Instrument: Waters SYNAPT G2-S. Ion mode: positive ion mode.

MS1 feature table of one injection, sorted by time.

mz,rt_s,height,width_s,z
187.148,648,2.4e2,26,-
815.715,648,2.3e2,11,-
365.174,650,3.2e2,28,-
388.276,650,2.9e2,47,-
169.097,650,2.5e2,22,-
358.382,652,3.3e2,30,-
277.115,652,3.3e2,41,-
239.156,652,3.2e2,22,-
985.351,652,3.0e2,14,-
212.851,652,2.9e2,15,-
476.333,654,3.2e2,58,-
268.311,654,3.0e2,17,-
590.461,654,2.7e2,35,-
381.097,654,2.3e2,37,-
243.293,656,1.8e2,18,-
846.765,659,3.2e2,28,-
688.238,659,3.1e2,51,-
634.497,659,2.9e2,24,-
153.113,661,3.1e2,28,-
104.104,661,2.9e2,30,-
324.266,661,2.7e2,32,-
282.061,661,2.5e2,13,-
873.794,661,2.4e2,11,-
320.306,663,3.0e2,34,-
187.144,663,2.6e2,26,-
538.195,663,2.0e2,13,-
284.303,665,3.2e2,26,-
733.186,667,3.1e2,28,-
546.434,667,2.9e2,39,-
296.077,667,2.1e2,15,-
300.301,669,3.2e2,26,-
612.214,669,3.1e2,15,-
110.069,673,2.7e2,22,-
409.205,675,3.1e2,54,-
364.336,675,2.7e2,41,-
256.271,675,2.1e2,26,-
234.154,675,1.8e2,13,-
515.576,676,3.1e2,18,-
459.305,676,2.1e2,19,-
538.198,678,2.4e2,33,-
83.081,680,2.8e2,24,-
468.767,680,1.8e2,22,-
365.176,682,2.8e2,11,-
747.600,682,2.2e2,18,-
691.540,686,2.7e2,22,-
432.303,688,3.3e2,140,-
104.104,688,2.1e2,30,-
846.772,690,2.9e2,17,-
139.122,690,2.6e2,24,-
241.242,692,2.9e2,21,-
210.127,693,3.0e2,41,-
546.434,697,3.2e2,18,-
285.344,697,2.8e2,22,-
584.399,697,2.5e2,13,-
284.305,699,3.3e2,24,-
170.097,699,3.0e2,24,-
719.573,699,2.3e2,33,-
402.379,701,3.2e2,33,-
678.523,701,2.4e2,20,-
211.109,701,2.4e2,17,-
430.113,701,2.2e2,13,-
192.164,703,3.2e2,15,-
169.099,703,2.9e2,26,-
187.146,703,2.6e2,13,-
281.109,703,2.1e2,18,-
841.730,705,2.0e2,26,-
832.749,707,3.3e2,46,-
789.697,712,3.2e2,22,-
1057.366,712,3.0e2,28,-
362.390,712,2.7e2,21,-
124.085,712,2.6e2,30,-
738.290,714,2.3e2,39,-
296.077,716,3.1e2,35,-
344.331,716,2.5e2,21,-
652.458,716,2.4e2,17,-
381.095,718,2.9e2,11,-
309.053,718,2.7e2,17,-
590.459,718,2.2e2,13,-
174.150,718,1.6e2,8,-
564.395,720,2.1e2,19,-
261.138,723,3.1e2,28,-
180.908,723,2.9e2,26,-
705.556,723,2.8e2,15,-
430.114,723,2.4e2,16,-
546.429,723,2.1e2,19,-
88.072,723,2.0e2,28,-
156.041,723,2.0e2,26,-
364.337,725,3.3e2,26,-
321.144,725,2.6e2,28,-
110.069,725,2.6e2,22,-
415.059,725,2.5e2,22,-
134.116,725,1.8e2,13,-
139.122,727,1.6e2,13,-
309.194,729,2.5e2,30,-
693.221,729,2.4e2,15,-
551.667,729,2.4e2,24,-
241.240,731,2.7e2,24,-
547.435,732,1.9e2,17,-
415.276,736,3.0e2,19,-
285.345,736,3.0e2,30,-
